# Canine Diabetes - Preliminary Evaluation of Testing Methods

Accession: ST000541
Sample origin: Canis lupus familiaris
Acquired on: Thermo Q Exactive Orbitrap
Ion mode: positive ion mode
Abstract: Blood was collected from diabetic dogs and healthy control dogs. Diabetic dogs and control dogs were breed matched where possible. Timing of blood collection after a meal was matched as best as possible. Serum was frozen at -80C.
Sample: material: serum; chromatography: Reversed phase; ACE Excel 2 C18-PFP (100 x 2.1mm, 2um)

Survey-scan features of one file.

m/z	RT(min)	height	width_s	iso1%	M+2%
221.1693	7.83	1.3e5	10	-	-
244.1537	7.84	2.0e5	3	-	-
83.5358	7.84	9.3e4	45	-	-
432.2796	7.86	9.3e5	2	-	-
216.1014	7.86	7.3e5	2	18	-
267.1197	7.86	2.4e5	3	-	-
437.2352	7.86	1.9e5	3	-	-
77.9985	7.86	1.4e5	6	-	-
141.0439	7.86	1.3e5	3	-	-
227.1274	7.86	8.1e4	4	-	-
110.0598	7.86	7.5e4	5	-	-
209.0780	7.87	2.9e5	3	-	-
169.0856	7.87	2.7e5	3	-	-
185.1280	7.87	2.5e5	3	-	-
160.0965	7.87	2.1e5	4	-	-
204.1226	7.87	1.5e5	3	-	-
140.5516	7.87	1.3e5	3	-	-
232.1536	7.87	9.0e4	5	-	-
154.0516	7.87	7.9e4	3	-	-
180.0698	7.88	9.5e5	3	-	-
95.0438	7.88	1.8e5	71	-	-
223.0935	7.88	7.9e4	7	-	-
245.1853	7.92	5.3e5	3	-	-
82.0221	7.92	5.3e5	16	-	-
208.0599	7.92	3.0e5	3	-	-
167.0698	7.92	2.2e5	3	-	-
183.1012	7.92	1.3e5	9	-	-
164.5336	7.92	1.3e5	3	-	-
90.5030	7.92	1.1e5	37	-	-
216.1378	7.93	9.3e5	3	14	-
83.5169	7.93	2.1e5	12	-	-
90.5068	7.93	1.7e5	20	-	-
105.0333	7.93	1.2e5	3	-	-
265.1176	7.95	5.7e5	3	-	-
328.2321	7.95	8.1e4	4	-	-
192.1049	7.96	6.4e5	3	-	-
250.1102	7.96	2.4e5	3	-	-
305.0947	7.97	2.3e5	3	-	-
337.0886	7.97	1.4e5	4	-	-
263.1020	7.99	9.4e5	3	13	4
476.3059	7.99	4.5e5	3	25	-
321.0899	7.99	1.5e5	3	-	-
144.0806	7.99	8.6e4	5	-	-
95.0438	8.00	2.1e5	13	-	-
144.9912	8.00	7.5e4	51	-	-
136.1119	8.01	1.6e5	4	-	-
227.1272	8.01	1.1e5	5	-	-
199.0939	8.01	8.5e4	7	-	-
155.1175	8.02	2.8e5	3	-	-
83.5169	8.02	2.4e5	3	-	-
267.1198	8.02	2.1e5	6	-	-
88.0757	8.02	2.0e5	31	-	-
77.9985	8.02	1.5e5	5	-	-
275.1052	8.02	1.2e5	3	-	-
73.5317	8.02	1.1e5	18	-	-
281.0649	8.02	1.1e5	3	-	-
88.5090	8.02	1.0e5	28	-	-
279.1727	8.02	9.8e4	3	-	-
197.0781	8.04	1.9e5	4	-	-
356.0101	8.04	1.3e5	3	-	-
239.0884	8.04	1.2e5	3	-	-
128.1068	8.05	4.3e5	3	-	-
149.0231	8.05	2.5e5	13	-	-
147.5595	8.05	2.3e5	3	-	-
156.1016	8.05	2.0e5	3	-	-
245.0945	8.05	1.2e5	4	-	-
144.0204	8.05	8.0e4	8	-	-
293.1901	8.07	1.1e5	5	42	-
227.0784	8.07	9.7e4	3	-	-
309.1299	8.07	9.6e4	4	-	-
253.1403	8.08	1.2e5	3	-	-
97.5338	8.08	8.4e4	27	-	-
160.0965	8.09	5.1e5	4	-	-
140.5518	8.09	2.9e5	3	-	-
114.0913	8.09	2.3e5	4	-	-
245.1853	8.09	1.9e5	3	-	-
275.1381	8.09	1.9e5	3	-	-
269.1354	8.09	1.7e5	5	-	-
161.0651	8.09	1.3e5	3	-	-
127.1115	8.09	1.2e5	7	-	-
129.0909	8.09	1.1e5	50	-	-
142.0862	8.09	1.0e5	3	-	-
109.1013	8.09	9.7e4	9	-	-
171.0914	8.10	6.3e5	3	11	-
169.0757	8.10	4.4e5	3	-	-
146.0929	8.10	3.8e5	3	-	-
236.1307	8.10	3.7e5	3	-	-
130.0649	8.10	1.6e5	3	-	-
149.5571	8.10	1.2e5	3	-	-
124.0756	8.10	9.0e4	4	-	-
172.0751	8.10	7.7e4	3	-	-
253.1047	8.10	7.7e4	3	-	-
329.1562	8.12	3.3e5	4	14	-
281.1357	8.12	1.4e5	3	-	-
182.0809	8.12	8.0e4	3	-	-
297.1307	8.12	7.9e4	7	-	-
442.2652	8.13	2.8e5	2	18	-
147.0306	8.13	1.6e5	239	-	-
219.1121	8.13	1.2e5	4	-	-
82.0221	8.14	5.2e5	7	-	-
73.5316	8.14	1.4e5	3	-	-
166.0860	8.16	2.6e5	4	-	-
169.0856	8.16	2.3e5	6	12	-
83.5169	8.17	2.1e5	12	-	-
130.5088	8.17	1.7e5	100	-	-
152.0702	8.17	8.1e4	4	-	-
73.5316	8.18	1.3e5	6	-	-
267.1197	8.19	2.3e5	3	-	-
249.2427	8.19	2.0e5	27	-	-
210.0413	8.19	1.1e5	3	-	-
192.0648	8.19	9.3e4	2	-	-
234.0577	8.20	4.2e5	3	-	-
249.4936	8.20	1.5e5	29	-	-
211.0938	8.22	2.1e5	3	-	-
295.1504	8.22	1.3e5	4	-	-
329.1561	8.22	1.2e5	3	-	-
470.2450	8.22	1.1e5	3	-	-
469.9937	8.22	1.0e5	3	-	-
168.0728	8.23	6.2e5	3	-	-
170.1173	8.23	5.3e5	3	-	-
188.1277	8.23	4.8e5	3	-	-
86.0963	8.23	2.8e5	3	-	-
269.1354	8.23	2.4e5	3	-	-
156.5649	8.23	2.2e5	3	-	-
148.0614	8.23	1.8e5	3	-	-
210.1097	8.23	1.7e5	3	-	-
90.5067	8.23	1.6e5	18	-	-
253.0852	8.23	1.3e5	3	-	-
196.0941	8.23	1.0e5	3	-	-
168.0653	8.26	1.3e5	4	-	-
283.1144	8.26	1.2e5	9	-	-
313.1614	8.26	1.1e5	3	-	-
137.0308	8.27	3.9e5	3	-	-
146.0361	8.27	1.7e5	3	-	-
265.1041	8.27	1.1e5	4	-	-
202.1438	8.27	9.8e4	2	-	-
91.0537	8.27	9.5e4	3	-	-
295.1144	8.27	9.4e4	5	-	-
109.0416	8.28	1.8e5	41	-	-
73.5316	8.30	1.2e5	6	-	-
342.2477	8.30	8.7e4	8	-	-
232.1172	8.30	8.6e4	4	-	-
334.1389	8.31	2.0e5	3	-	-
116.1067	8.31	7.5e4	12	-	-
192.1014	8.32	2.3e5	3	-	-
320.1518	8.32	1.2e5	5	-	-
271.1145	8.34	4.0e5	3	-	-
329.0793	8.34	2.8e5	2	-	-
137.1322	8.34	1.7e5	6	7	-
163.0455	8.34	9.7e4	142	-	-
231.1223	8.34	9.6e4	4	-	-
234.1311	8.36	2.8e5	3	-	-
102.0077	8.36	2.4e5	11	-	-
269.1357	8.36	1.0e5	6	-	-
309.1301	8.36	8.1e4	6	-	-
209.1143	8.38	2.9e5	6	-	-
180.0804	8.38	2.4e5	4	19	-
169.1219	8.38	1.5e5	8	-	-
151.1114	8.38	9.7e4	6	-	-
194.1148	8.39	9.0e5	12	9	-
172.1328	8.39	5.4e5	13	11	-
295.1144	8.39	3.4e5	4	-	-
248.0732	8.39	2.2e5	3	-	-
168.1091	8.39	1.5e5	3	-	-
150.1275	8.39	1.3e5	5	-	-
235.0934	8.39	1.1e5	9	-	-
152.9468	8.39	1.1e5	51	-	-
82.0221	8.40	6.0e5	16	-	-
251.1846	8.40	2.4e5	6	14	-
73.5317	8.40	1.3e5	9	-	-
82.0191	8.40	1.1e5	9	-	-
273.1665	8.42	3.8e5	5	13	-
205.0967	8.42	1.8e5	5	-	-
77.9985	8.42	1.5e5	36	-	-
211.0597	8.42	1.3e5	3	-	-
90.5483	8.42	1.1e5	79	-	-
265.1040	8.42	9.6e4	7	-	-
204.1225	8.42	8.0e4	4	-	-
208.1325	8.42	7.9e4	3	-	-
271.1145	8.43	4.2e5	3	-	-
386.2738	8.43	8.6e4	7	-	-
166.0861	8.43	7.7e4	4	-	-
255.1199	8.43	7.6e4	23	-	-
192.0650	8.44	5.6e5	3	-	-
145.1220	8.44	4.0e5	3	-	-
304.1283	8.44	2.5e5	3	-	-
156.5361	8.44	2.4e5	3	-	-
133.0647	8.44	1.5e5	3	-	-
153.5778	8.44	1.4e5	3	-	-
151.0184	8.44	9.3e4	3	-	-
91.5044	8.44	8.3e4	8	-	-
353.1563	8.44	8.3e4	5	-	-
164.0736	8.46	6.6e5	3	-	-
130.0496	8.46	6.0e5	4	-	-
147.0472	8.46	4.4e5	3	-	-
152.0376	8.46	3.6e5	3	-	-
118.0683	8.46	3.3e5	3	-	-
143.0324	8.46	3.0e5	3	-	-
160.0788	8.46	2.5e5	3	-	-
184.0587	8.46	1.6e5	3	-	-
128.1069	8.46	1.0e5	9	-	-
285.0572	8.46	1.0e5	3	-	-
82.0221	8.48	5.3e5	5	-	-
229.1406	8.48	2.3e5	9	-	-
174.0910	8.49	7.0e5	3	-	-
189.1144	8.49	4.4e5	3	-	-
195.5430	8.49	3.2e5	3	23	-
79.0178	8.49	3.2e5	5	-	-
190.1227	8.49	2.7e5	3	-	-
207.1586	8.49	2.6e5	9	12	-
216.0561	8.49	2.0e5	4	-	-
317.1486	8.49	1.7e5	3	-	-
204.5484	8.49	1.5e5	4	-	-
211.0961	8.49	1.2e5	4	-	-
149.0595	8.49	1.1e5	3	-	-
188.1068	8.49	1.0e5	3	-	-
238.1136	8.49	8.0e4	7	-	-
322.1671	8.49	8.0e4	6	-	-
116.0341	8.51	6.4e5	3	-	-
132.0290	8.51	5.9e5	3	-	-
127.5259	8.51	5.1e5	3	-	-
88.0393	8.51	4.5e5	4	-	-
160.0237	8.51	4.2e5	3	-	-
213.0178	8.51	2.9e5	4	-	-
256.0784	8.51	2.7e5	2	-	-
313.0699	8.51	2.6e5	3	-	-
254.0463	8.51	2.0e5	4	-	-
459.2553	8.51	2.0e5	3	26	-
74.0235	8.51	1.4e5	3	-	-
151.5173	8.51	1.1e5	5	-	-
140.0103	8.51	9.0e4	72	-	-
204.1013	8.51	7.9e4	3	-	-
129.0075	8.52	8.3e5	3	-	-
150.0225	8.52	5.8e5	3	-	-
170.0339	8.52	3.8e5	2	-	-
283.1144	8.52	3.6e5	4	-	-
306.1901	8.52	1.3e5	2	56	-
278.1593	8.52	1.1e5	4	-	-
139.0750	8.52	1.1e5	17	-	-
329.1564	8.52	9.5e4	3	-	-
83.5169	8.53	2.2e5	11	-	-
363.2368	8.53	1.6e5	5	-	-
285.1305	8.53	1.1e5	4	-	-
341.1560	8.53	8.1e4	12	-	-
82.0221	8.55	6.4e5	6	-	-
88.0757	8.55	2.1e5	22	-	-
73.5316	8.55	1.3e5	4	-	-
277.0676	8.55	7.7e4	3	-	-
148.0516	8.56	8.3e5	3	-	-
157.0857	8.56	3.4e5	5	-	-
90.5068	8.56	2.0e5	41	-	-
175.0961	8.56	1.8e5	4	-	-
123.0444	8.56	1.3e5	5	-	-
168.5648	8.56	1.2e5	3	-	-
148.5534	8.56	1.0e5	3	-	-
254.0693	8.56	8.4e4	3	-	-
213.1115	8.57	1.1e5	4	-	-
235.0934	8.57	9.8e4	4	-	-
269.1356	8.57	8.0e4	8	-	-
79.0178	8.59	3.1e5	6	-	-
222.1118	8.59	1.1e5	3	-	-
313.1614	8.60	1.6e5	4	-	-
295.1143	8.60	1.4e5	4	-	-
73.5316	8.60	1.3e5	3	-	-
267.1213	8.60	7.7e4	6	-	-
120.0442	8.63	8.4e5	3	-	-
82.0221	8.64	5.9e5	16	-	-
154.9899	8.64	4.7e5	276	-	-
102.0080	8.64	2.4e5	10	-	-
271.1146	8.65	4.2e5	3	-	-
194.0807	8.66	3.4e5	3	-	-
83.5168	8.66	2.1e5	5	-	-
157.5439	8.66	1.6e5	3	-	-
73.5316	8.66	1.1e5	4	-	-
146.4993	8.66	9.3e4	31	-	-
166.0862	8.66	7.9e4	4	-	-
139.0516	8.68	8.8e5	3	-	-
164.5583	8.68	2.6e5	3	-	-
329.1562	8.68	2.3e5	4	-	-
82.5184	8.68	8.4e4	44	-	-
283.1145	8.69	2.1e5	3	-	-
90.5497	8.69	9.5e4	9	-	-
79.0178	8.70	3.2e5	7	-	-
221.6086	8.70	2.7e5	5	28	-
235.1069	8.70	1.5e5	3	-	-
196.0961	8.70	9.3e4	3	-	-
363.2367	8.72	5.9e5	6	20	-
241.1040	8.72	3.2e5	3	-	-
201.0956	8.72	1.2e5	5	-	-
385.2186	8.72	8.9e4	7	-	-
285.1303	8.72	8.3e4	5	-	-
311.1459	8.72	8.2e4	5	-	-
102.5323	8.73	6.2e5	302	-	-
169.0855	8.73	3.0e5	4	-	-
77.9985	8.73	1.3e5	5	-	-
109.0647	8.73	9.3e4	4	-	-
167.5571	8.74	7.7e4	8	-	-
238.1139	8.75	7.7e4	5	-	-
142.0699	8.77	9.7e5	5	-	-
89.0597	8.77	4.6e5	5	-	-
208.1902	8.77	2.9e5	5	13	-
130.5620	8.77	2.5e5	4	-	-
171.1010	8.77	2.4e5	5	-	-
111.0803	8.77	2.1e5	5	-	-
121.5566	8.77	2.0e5	5	-	-
164.5517	8.77	2.0e5	3	-	-
194.1747	8.77	2.0e5	5	-	-
142.1225	8.77	1.9e5	5	-	-
142.5716	8.77	1.5e5	3	-	-
144.0385	8.77	1.5e5	3	-	-
153.0907	8.77	1.4e5	5	-	-
188.1277	8.77	1.1e5	4	-	-
247.0846	8.77	1.1e5	4	-	-
120.0806	8.77	1.1e5	5	-	-
146.0541	8.77	1.0e5	3	-	-
101.0961	8.77	9.9e4	5	-	-
400.2899	8.77	8.1e4	8	-	-
139.0177	8.78	7.6e5	278	-	-
102.0058	8.78	2.8e5	30	-	-
95.0438	8.78	2.3e5	36	-	-
282.0100	8.78	1.9e5	4	-	-
130.0860	8.78	1.7e5	5	-	-
166.0860	8.78	1.5e5	4	-	-
316.2111	8.78	1.5e5	3	-	-
231.0759	8.78	1.5e5	3	-	-
217.1330	8.78	9.4e4	4	-	-
323.0364	8.78	9.1e4	5	-	-
82.5371	8.80	3.8e5	5	-	-
183.1013	8.82	1.1e5	5	-	-
329.1562	8.83	2.5e5	4	-	-
313.1615	8.83	1.4e5	4	-	-
206.0807	8.83	1.4e5	3	-	-
77.9985	8.83	1.2e5	6	-	-
140.0542	8.83	1.2e5	20	-	-
197.1149	8.83	1.1e5	5	-	-
91.5045	8.83	9.2e4	24	-	-
251.1248	8.86	2.2e5	5	-	-
285.1303	8.86	1.3e5	5	-	-
202.1434	8.86	1.3e5	3	-	-
211.1321	8.86	1.1e5	5	-	-
177.0492	8.87	3.6e5	3	-	-
179.0633	8.87	3.1e5	5	-	-
156.5361	8.87	2.2e5	3	-	-
130.0649	8.87	2.0e5	3	-	-
73.5316	8.87	1.4e5	6	-	-
285.0049	8.88	6.3e5	3	-	-
283.0070	8.88	6.1e5	3	-	-
245.1378	8.88	2.1e5	3	-	-
171.5644	8.88	1.2e5	3	-	-
217.1065	8.91	6.2e5	4	12	-
218.5875	8.91	2.1e5	3	-	-
77.9985	8.91	1.5e5	5	-	-
171.0053	8.91	1.4e5	305	-	-
169.0568	8.91	1.1e5	4	-	-
341.1562	8.91	9.2e4	10	-	-
271.1146	8.92	4.3e5	3	13	-
234.1330	8.92	1.7e5	4	-	-
201.0954	8.92	8.7e4	3	-	-
95.0438	8.93	2.4e5	9	-	-
253.1767	8.93	2.2e5	3	-	-
177.1634	8.93	1.2e5	3	-	-
213.1842	8.93	9.6e4	3	-	-
79.0178	8.95	2.9e5	9	-	-
309.2263	8.95	2.6e5	5	18	-
331.2081	8.95	2.4e5	6	15	-
83.5168	8.95	2.2e5	5	-	-
285.1303	8.95	1.6e5	4	-	-
326.2526	8.95	8.8e4	6	-	-
129.1273	8.96	1.7e5	6	-	-
153.0543	8.97	3.3e5	9	9	-
260.1851	8.97	1.9e5	3	-	-
73.5316	8.97	1.4e5	6	-	-
95.0438	8.99	2.4e5	11	-	-
90.5067	8.99	2.1e5	7	-	-
77.9985	8.99	1.5e5	7	-	-
102.1415	8.99	8.3e4	5	-	-
82.5371	9.00	4.2e5	20	-	-
185.0230	9.00	3.6e5	272	-	-
363.2367	9.00	2.4e5	5	15	-
385.2187	9.00	9.4e4	6	-	-
201.0956	9.00	8.8e4	5	-	-
221.6087	9.01	3.5e5	5	27	-
229.1407	9.01	2.6e5	4	-	-
207.1587	9.03	5.4e5	4	-	-
224.1850	9.03	2.6e5	4	-	-
200.0702	9.03	2.3e5	3	-	-
91.5045	9.03	9.2e4	8	-	-
82.0221	9.04	5.9e5	12	-	-
329.1564	9.04	2.4e5	3	-	-
73.5316	9.04	1.4e5	4	-	-
82.5184	9.04	8.6e4	11	-	-
207.0996	9.04	8.1e4	9	-	-
345.2263	9.05	3.2e5	5	-	-
380.2635	9.05	2.3e5	5	-	-
133.0884	9.06	2.4e5	4	-	-
130.0651	9.06	1.5e5	4	-	-
134.0963	9.06	1.2e5	3	-	-
177.1269	9.06	7.9e4	4	-	-
202.1222	9.07	5.4e5	4	14	-
83.5169	9.10	2.2e5	9	-	-
